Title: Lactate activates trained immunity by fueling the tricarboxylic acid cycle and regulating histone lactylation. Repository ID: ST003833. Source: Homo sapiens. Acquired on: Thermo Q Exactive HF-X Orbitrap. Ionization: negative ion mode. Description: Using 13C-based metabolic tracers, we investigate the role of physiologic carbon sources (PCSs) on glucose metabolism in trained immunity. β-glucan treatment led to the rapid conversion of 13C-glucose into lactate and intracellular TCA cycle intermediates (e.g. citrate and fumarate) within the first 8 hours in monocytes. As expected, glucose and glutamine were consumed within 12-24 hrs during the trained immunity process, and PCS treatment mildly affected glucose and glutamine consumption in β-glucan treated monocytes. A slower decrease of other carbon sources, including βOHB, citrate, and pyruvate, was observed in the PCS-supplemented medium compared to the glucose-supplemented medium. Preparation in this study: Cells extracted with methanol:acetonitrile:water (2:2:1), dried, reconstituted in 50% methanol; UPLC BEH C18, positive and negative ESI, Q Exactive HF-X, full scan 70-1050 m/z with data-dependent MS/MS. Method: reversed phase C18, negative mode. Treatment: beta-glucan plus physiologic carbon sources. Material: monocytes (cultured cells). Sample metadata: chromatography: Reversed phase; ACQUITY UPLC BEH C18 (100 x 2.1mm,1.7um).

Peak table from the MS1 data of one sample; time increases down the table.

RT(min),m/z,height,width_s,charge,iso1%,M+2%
10.98,355.285,2.1e4,4,1,24,-
10.98,878.559,1.4e4,10,1,51,19
10.98,598.497,1.2e4,12,-,-,-
10.98,845.521,9.6e3,11,-,-,-
10.99,485.249,1.3e4,4,-,-,-
10.99,747.559,1.2e4,8,-,-,-
10.99,971.510,1.2e4,5,1,58,-
10.99,870.591,9.9e3,12,-,-,-
11.00,806.538,3.1e4,8,1,66,20
11.02,745.552,9.6e4,10,1,45,-
11.02,554.480,9.2e4,8,1,37,8
11.02,75.009,6.3e4,10,-,-,-
11.02,894.552,2.3e4,13,1,52,-
11.02,303.798,1.3e4,5,-,-,-
11.03,87.616,2.9e4,10,-,-,-
11.03,87.728,1.1e4,9,-,-,-
11.05,810.532,1.2e5,14,1,47,15
11.05,91.843,4.1e4,10,-,-,-
11.05,111.020,4.0e4,33,-,-,-
11.05,671.467,1.7e4,7,-,-,-
11.05,91.954,1.4e4,10,-,-,-
11.05,151.061,1.2e4,6,-,-,-
11.05,206.643,1.0e4,11,-,-,-
11.06,861.554,1.6e5,11,1,48,15
11.06,608.526,1.6e5,11,1,39,-
11.06,610.545,3.1e4,17,1,45,-
11.06,749.586,9.8e3,10,-,-,-
11.08,923.509,1.0e5,4,1,48,20
11.09,461.249,4.5e4,4,2,48,-
11.11,151.061,1.2e4,9,-,-,-
11.12,303.800,1.3e4,2,-,-,-
11.13,876.580,1.6e5,15,1,56,-
11.13,719.489,7.8e4,11,1,46,-
11.13,734.479,3.6e4,9,1,46,15
11.13,760.496,2.4e4,10,1,49,-
11.14,757.486,5.6e4,8,1,45,13
11.14,856.612,1.6e4,24,-,-,-
11.14,747.520,1.1e4,8,-,-,-
11.14,971.510,9.4e3,4,1,72,-
11.15,75.009,6.3e4,5,-,-,-
11.17,757.507,1.2e4,8,1,43,-
11.18,822.532,1.3e5,8,1,50,-
11.18,87.840,7.3e4,13,-,-,-
11.18,795.500,6.2e4,7,1,51,13
11.18,75.009,5.8e4,3,-,-,-
11.18,848.549,4.9e4,11,-,-,-
11.18,335.295,4.7e4,4,1,24,-
11.18,721.483,3.2e4,9,1,47,-
11.18,87.952,2.4e4,13,-,-,-
11.18,798.540,2.1e4,12,-,-,-
11.18,197.637,1.8e4,15,-,-,-
11.18,391.274,1.0e4,6,-,-,-
11.21,145.051,1.6e4,8,-,-,-
11.21,807.539,1.6e4,7,1,37,-
11.21,818.537,1.0e4,12,-,-,-
11.22,797.537,3.7e4,14,-,-,-
11.22,849.553,2.1e4,11,-,-,-
11.23,714.511,3.8e4,11,-,-,-
11.23,297.280,1.8e4,5,1,23,-
11.25,806.501,1.3e5,8,1,44,15
11.25,834.525,1.1e4,6,-,-,-
11.26,75.009,5.8e4,25,-,-,-
11.26,465.304,2.9e4,4,1,29,-
11.27,923.508,6.1e4,4,1,57,19
11.27,461.249,3.8e4,5,2,49,-
11.27,715.514,1.8e4,12,-,-,-
11.28,762.512,2.4e4,9,1,46,-
11.31,97.624,7.2e4,14,-,-,-
11.31,97.735,2.7e4,13,-,-,-
11.31,946.584,2.7e4,16,-,-,-
11.31,219.650,1.7e4,14,-,-,-
11.32,95.394,1.6e4,8,-,-,-
11.32,151.061,1.0e4,7,-,-,-
11.32,393.295,9.7e3,7,-,-,-
11.33,95.282,4.4e4,8,-,-,-
11.33,88.169,1.2e4,11,-,-,-
11.33,214.382,1.1e4,9,-,-,-
11.35,323.295,1.9e4,5,1,22,-
11.35,492.346,1.5e4,5,-,-,-
11.37,89.176,1.6e4,8,-,-,-
11.37,947.587,1.4e4,15,1,41,-
11.38,787.536,1.3e4,20,-,-,-
11.40,111.020,4.2e4,57,-,-,-
11.40,557.458,1.6e4,15,1,52,-
11.40,870.553,1.2e4,8,-,-,-
11.41,831.484,1.1e4,5,1,39,-
11.42,816.521,1.2e5,8,1,57,16
11.42,898.564,3.5e4,20,1,57,-
11.42,648.483,1.1e4,7,-,-,-
11.43,98.953,2.6e4,12,-,-,-
11.43,901.582,1.1e4,8,-,-,-
11.44,564.345,1.4e5,5,1,30,7
11.44,85.724,1.3e5,3,-,-,-
11.44,145.051,2.0e4,16,-,-,-
11.44,346.177,1.5e4,5,-,-,-
11.44,798.511,1.4e4,6,1,65,-
11.44,99.065,9.3e3,5,-,-,-
11.46,716.526,1.7e4,7,1,50,-
11.46,190.929,1.5e4,18,-,-,-
11.46,749.534,1.2e4,10,-,-,-
11.46,724.531,1.1e4,12,-,-,-
11.46,927.539,1.0e4,11,-,-,-
11.47,597.485,1.5e5,8,1,39,6
11.47,786.533,3.1e4,17,-,-,-
11.47,822.540,2.1e4,14,-,-,-
11.47,900.579,1.8e4,9,-,-,-
11.47,818.574,1.8e4,10,1,40,-
11.47,113.989,1.1e4,19,-,-,-
11.47,834.564,9.8e3,7,-,-,-
11.47,518.361,9.7e3,4,-,-,-
11.48,367.358,1.2e5,7,1,29,4
11.48,697.484,9.3e4,9,-,-,-
11.48,824.548,4.6e4,14,1,49,-
11.48,798.533,3.3e4,8,1,49,-
11.48,874.564,2.5e4,9,1,47,-
11.48,865.526,1.6e4,7,-,-,-
11.48,82.836,1.5e4,8,-,-,-
11.48,646.474,1.4e4,8,1,38,-
11.48,269.131,1.3e4,12,-,-,-
11.48,534.488,1.3e4,10,-,-,-
11.48,699.490,1.2e4,8,-,-,-
11.48,828.482,9.6e3,10,-,-,-
11.49,85.836,1.2e5,6,-,-,-
11.49,192.877,7.0e4,7,-,-,-
11.49,786.511,5.3e4,7,1,50,-
11.49,742.542,3.5e4,9,1,57,28
11.49,193.128,2.9e4,6,-,-,-
11.49,880.553,2.5e4,7,1,59,-
11.49,126.905,2.1e4,11,-,-,-
11.49,749.516,1.9e4,9,1,70,-
11.49,761.538,1.9e4,8,1,55,-
11.49,839.490,1.2e4,6,-,-,-
11.49,193.130,9.7e3,6,-,-,-
11.50,911.568,6.8e4,7,1,57,30
11.50,117.000,4.0e4,8,-,-,-
11.50,531.349,2.6e4,8,-,-,-
11.50,89.005,2.4e4,9,-,-,-
11.50,192.880,1.8e4,7,2,32,-
11.50,524.278,1.5e4,9,-,-,-
11.50,725.515,1.3e4,9,1,39,-
11.50,948.565,1.2e4,8,-,-,-
11.50,759.523,9.6e3,4,-,-,-
11.51,782.501,1.6e5,7,1,47,13
11.51,311.168,5.0e4,9,1,23,-
11.51,832.551,4.5e4,9,1,64,-
11.51,698.488,3.9e4,8,-,-,-
11.51,208.382,3.3e4,6,-,-,-
11.51,736.531,1.9e4,7,-,-,-
11.51,84.613,1.9e4,6,-,-,-
11.51,793.562,1.8e4,7,-,-,-
11.51,190.126,1.8e4,6,-,-,-
11.51,86.062,1.6e4,7,-,-,-
11.51,776.565,1.4e4,10,1,63,-
11.51,876.543,1.3e4,10,1,46,-
11.51,208.385,1.1e4,4,-,-,-
11.51,902.559,1.1e4,9,-,-,-
11.52,92.616,1.3e5,6,-,-,-
11.52,84.502,6.1e4,6,-,-,-
11.52,85.951,5.2e4,8,-,-,-
11.52,92.727,3.8e4,6,-,-,-
11.52,806.538,3.5e4,8,1,48,-
11.52,904.574,3.4e4,8,1,66,27
11.52,92.726,3.2e4,6,-,-,-
11.52,303.797,2.5e4,4,-,-,-
11.52,84.949,2.5e4,8,-,-,-
11.52,776.527,2.4e4,6,1,47,-
11.52,864.522,2.4e4,7,-,-,-
11.52,733.520,2.3e4,8,-,-,-
11.52,85.725,2.1e4,7,-,-,-
11.52,804.521,2.1e4,8,1,58,-
11.52,775.512,2.0e4,6,-,-,-
11.52,895.593,1.8e4,11,1,50,-
11.52,894.552,1.8e4,6,1,49,-
11.52,208.633,1.4e4,6,-,-,-
11.52,600.361,1.2e4,7,-,-,-
11.52,92.837,1.1e4,6,-,-,-
11.52,94.981,9.9e3,11,-,-,-
11.52,742.484,9.9e3,10,-,-,-
11.53,733.484,1.4e5,6,1,50,15
11.53,882.533,1.2e5,6,-,-,-
11.53,681.511,8.1e4,10,1,57,38
11.53,726.547,4.9e4,8,1,50,-
11.53,168.949,4.8e4,10,-,-,-
11.53,100.934,4.5e4,13,-,-,-
11.53,339.200,4.3e4,11,1,19,-
11.53,721.505,3.3e4,6,1,44,-
11.53,265.148,2.5e4,9,-,-,-
11.53,297.153,2.4e4,8,-,-,-
11.53,794.537,2.3e4,8,1,40,30
11.53,706.559,2.0e4,25,-,-,-
11.53,738.510,1.8e4,6,1,43,-
11.53,810.511,1.8e4,6,1,60,-
11.53,122.907,1.7e4,8,-,-,-
11.53,193.386,1.5e4,8,-,-,-
11.53,480.309,1.2e4,7,-,-,-
11.53,208.630,1.2e4,6,-,-,-
11.54,691.540,2.4e5,11,1,44,11
11.54,325.184,4.5e4,9,1,27,-
11.54,124.007,3.6e4,8,-,-,-
11.54,816.557,2.0e4,9,1,47,-
11.54,801.511,1.5e4,6,-,-,-
11.54,125.001,1.5e4,9,-,-,-
11.54,707.505,1.5e4,8,1,62,-
11.54,878.556,1.3e4,7,-,-,-
11.54,469.266,1.2e4,12,-,-,-
11.54,861.552,1.1e4,6,-,-,-
11.54,152.986,1.0e4,9,-,-,-
11.56,832.516,1.8e5,8,-,-,-
11.56,96.960,7.0e4,11,-,-,-
11.56,823.553,3.7e4,7,-,-,-
11.56,894.591,2.8e4,22,-,-,-
11.56,925.525,1.7e4,5,-,-,-
11.56,684.511,1.5e4,10,-,-,-
11.56,848.513,1.4e4,6,1,57,-
11.56,734.523,1.4e4,6,-,-,-
11.56,381.260,1.2e4,7,-,-,-
11.56,222.641,9.5e3,13,-,-,-
11.57,85.503,1.6e5,6,-,-,-
11.57,85.614,5.6e4,5,-,-,-
11.57,192.378,3.9e4,6,-,-,-
11.57,367.244,2.8e4,8,1,22,39
11.57,695.526,2.5e4,10,1,64,44
11.57,686.480,1.6e4,8,1,40,-
11.57,192.629,1.5e4,6,-,-,-
11.57,192.381,1.2e4,6,-,-,-
11.57,166.970,1.0e4,12,-,-,-
11.58,709.484,1.8e4,7,1,50,-
11.58,640.546,1.7e4,8,1,63,51
11.58,860.549,1.3e4,8,-,-,-
11.59,721.484,5.1e4,7,1,44,14
11.59,115.921,2.9e4,15,-,-,-
11.60,812.527,2.6e4,7,1,54,-
11.60,716.526,1.9e4,7,-,-,-
11.60,708.530,1.7e4,12,1,54,-
11.60,793.526,1.4e4,5,-,-,-
11.60,122.970,9.4e3,13,-,-,-
11.61,771.515,9.1e4,3,-,-,-
11.61,836.551,2.3e4,10,1,64,22
11.61,130.944,1.3e4,14,-,-,-
11.62,872.549,5.6e4,7,1,57,-
11.62,866.560,5.3e4,6,1,55,15
11.62,191.020,2.2e4,21,-,-,-
11.62,231.931,1.3e4,22,-,-,-
11.63,842.539,4.6e4,9,1,59,20
11.63,887.549,1.4e4,8,-,-,-
11.64,853.584,1.4e5,14,-,-,-
11.64,165.979,8.4e4,8,-,-,-
11.64,232.044,5.2e4,35,-,-,-
11.64,758.502,1.8e4,10,1,41,-
11.64,263.165,1.1e4,8,-,-,-
11.65,151.061,1.2e4,21,-,-,-
11.66,98.285,3.5e4,8,-,-,-
11.66,883.589,1.6e4,9,1,52,-
11.67,849.553,1.1e5,16,1,29,-
11.67,98.173,9.2e4,8,-,-,-
11.67,733.553,5.1e4,9,1,41,13
11.67,220.886,2.1e4,8,-,-,-
11.67,951.527,1.8e4,7,1,61,20
11.67,916.536,9.7e3,9,1,48,-
11.67,221.137,9.3e3,8,-,-,-
11.68,311.295,4.1e4,5,1,22,-
11.69,650.574,1.7e4,17,1,47,-
11.69,303.799,1.4e4,4,-,-,-
11.69,782.538,1.1e4,14,-,-,-
11.70,848.549,2.2e5,16,-,-,-
11.70,449.312,6.6e4,42,-,-,-
11.72,145.051,1.9e4,3,-,-,-
11.73,393.374,6.9e4,7,1,32,-
11.74,831.598,2.7e4,13,-,-,-
11.74,393.294,1.1e4,23,-,-,-
11.75,747.498,2.5e5,7,1,62,17
11.75,805.525,1.3e4,10,-,-,-
11.75,112.986,2.3e5,5,-,-,-
11.76,768.501,1.9e4,11,-,-,-
11.77,804.522,2.8e4,9,-,-,-
11.78,82.836,1.4e5,10,-,-,-
11.78,82.948,5.4e4,9,-,-,-
11.78,186.378,3.5e4,10,-,-,-
11.78,813.493,2.4e4,9,-,-,-
11.79,186.629,1.4e4,9,-,-,-
11.79,709.484,1.1e4,10,-,-,-
11.82,337.311,1.5e5,5,1,21,3
11.82,736.495,6.7e4,10,1,44,13
11.84,858.533,1.9e4,21,-,-,-
11.84,870.591,1.9e4,10,-,-,-
11.84,145.051,1.7e4,8,-,-,-
11.85,810.511,1.5e5,10,1,48,15
11.85,719.468,4.3e4,9,1,50,-
11.85,808.516,3.8e4,11,-,-,-
11.85,740.526,3.4e4,15,1,49,-
11.85,826.554,1.8e4,9,1,18,-
11.85,450.316,1.3e4,34,-,-,-
11.86,898.564,2.4e5,9,1,57,-
11.86,824.547,1.1e5,14,-,-,-
11.86,303.799,1.3e4,4,-,-,-
11.87,75.009,6.2e4,10,-,-,-
11.88,151.061,9.8e3,9,-,-,-
11.89,112.986,2.3e5,5,-,-,-
11.90,825.551,5.3e4,14,-,-,-
11.90,809.520,2.1e4,10,-,-,-
11.90,145.051,1.6e4,3,-,-,-
11.90,900.570,3.9e4,9,-,-,-
11.90,95.506,1.6e4,8,-,-,-
11.92,764.568,9.5e3,10,-,-,-
11.95,828.579,2.0e5,16,1,53,-
11.95,749.527,3.3e4,11,1,17,13
11.95,604.462,1.3e4,5,1,35,-
11.95,636.559,1.7e5,15,1,43,10
11.95,664.590,4.3e4,26,1,46,12
11.95,94.957,3.1e4,14,-,-,-
11.95,581.527,2.9e4,11,1,36,-
11.95,763.564,2.6e4,7,-,-,-
11.95,814.503,2.2e4,14,-,-,-
11.95,95.069,1.2e4,14,-,-,-
11.96,916.574,1.2e5,19,1,61,17
11.96,82.948,7.3e4,10,-,-,-
11.96,816.522,3.8e4,8,1,45,-
11.96,83.060,2.4e4,10,-,-,-
11.96,145.051,1.8e4,4,-,-,-
11.96,186.631,1.7e4,10,-,-,-
11.98,790.543,3.6e4,16,1,47,16
11.98,818.538,2.1e4,9,1,49,-
11.99,748.524,1.9e5,11,-,-,-
11.99,75.009,5.9e4,7,-,-,-
12.00,795.522,9.8e4,9,1,50,13
12.00,759.502,1.2e4,10,-,-,-
12.00,803.631,1.2e4,15,-,-,-
12.00,815.507,1.1e4,12,-,-,-
12.00,746.475,9.3e3,8,-,-,-
12.01,922.583,2.8e4,14,1,52,23
12.02,761.538,2.5e4,12,1,49,-
12.02,902.556,1.4e4,10,-,-,-
12.02,776.564,1.4e4,14,1,49,-
12.03,712.495,3.1e4,7,1,44,8
12.03,626.530,1.3e4,12,-,-,-
12.03,697.484,1.1e4,8,1,39,-
12.03,145.051,1.7e4,6,-,-,-
12.04,168.989,1.6e4,76,-,-,-
12.04,376.927,1.1e4,13,-,-,-
12.05,281.248,2.0e5,56,-,-,-
12.05,718.484,5.5e4,8,1,48,12
12.05,393.294,1.0e4,11,-,-,-
12.06,892.575,4.0e4,10,1,56,-
12.06,784.517,2.7e4,9,1,52,-
12.09,145.051,1.7e4,7,-,-,-
12.09,807.541,1.2e4,12,-,-,-
12.10,854.501,2.6e4,7,1,49,18
12.10,151.061,1.1e4,10,-,-,-
12.11,87.392,1.5e5,5,-,-,-
12.11,800.548,1.1e5,9,1,47,15
12.11,790.506,8.1e4,9,1,51,16
12.11,909.553,2.3e4,9,1,54,21
12.11,363.327,1.0e4,5,-,-,-
12.12,568.495,1.7e5,8,-,-,-
12.12,85.727,2.5e4,9,-,-,-
12.12,819.521,1.4e4,7,-,-,-
12.12,685.484,1.1e4,8,-,-,-
12.13,606.511,4.2e4,8,1,34,-
12.13,806.537,2.4e4,10,-,-,-
12.13,695.469,1.7e4,7,1,45,-
12.14,569.499,6.7e4,7,1,17,-
12.14,760.496,2.8e4,12,1,52,-
12.15,733.505,6.0e4,9,1,45,11
12.15,196.880,1.6e4,10,-,-,-
12.15,895.536,1.0e4,9,1,70,-
12.16,87.392,1.6e5,9,-,-,-
12.16,87.504,6.5e4,10,-,-,-
12.16,196.630,3.8e4,10,-,-,-
12.16,830.537,3.1e4,11,1,57,20
12.16,887.569,2.2e4,20,1,57,-
12.16,87.615,9.8e3,9,-,-,-
12.17,787.551,9.9e3,11,1,29,-
12.17,196.632,9.8e3,12,-,-,-
12.20,786.546,2.2e4,10,-,-,-
12.21,75.009,5.8e4,20,-,-,-
12.21,874.524,1.7e4,12,-,-,-
12.21,303.797,1.3e4,10,-,-,-
12.23,776.528,3.1e4,25,-,-,-
12.23,218.646,1.3e4,14,-,-,-
12.24,97.288,1.1e5,11,-,-,-
12.24,218.893,2.6e4,12,-,-,-
12.24,97.176,2.2e5,5,-,-,-
12.24,218.643,5.1e4,12,-,-,-
12.24,97.399,1.8e4,10,-,-,-
12.24,923.510,1.5e4,5,1,55,-
12.24,145.051,1.4e4,4,-,-,-
12.25,814.543,2.5e4,13,1,67,-
12.25,773.515,1.6e4,7,1,70,-
12.25,461.249,9.5e3,4,2,52,-
12.26,894.589,1.4e4,12,-,-,-
12.28,733.484,1.9e5,9,1,48,11
12.28,800.526,1.1e5,9,1,56,12
12.28,859.538,4.1e4,12,1,46,-
12.28,748.496,4.1e4,11,1,46,13
12.28,777.531,1.6e4,27,-,-,-
12.28,777.511,1.2e4,9,1,47,-
12.28,835.535,1.0e4,7,-,-,-
12.31,145.051,1.6e4,3,-,-,-
12.31,97.176,1.5e5,5,-,-,-
12.31,836.528,2.4e4,9,-,-,-
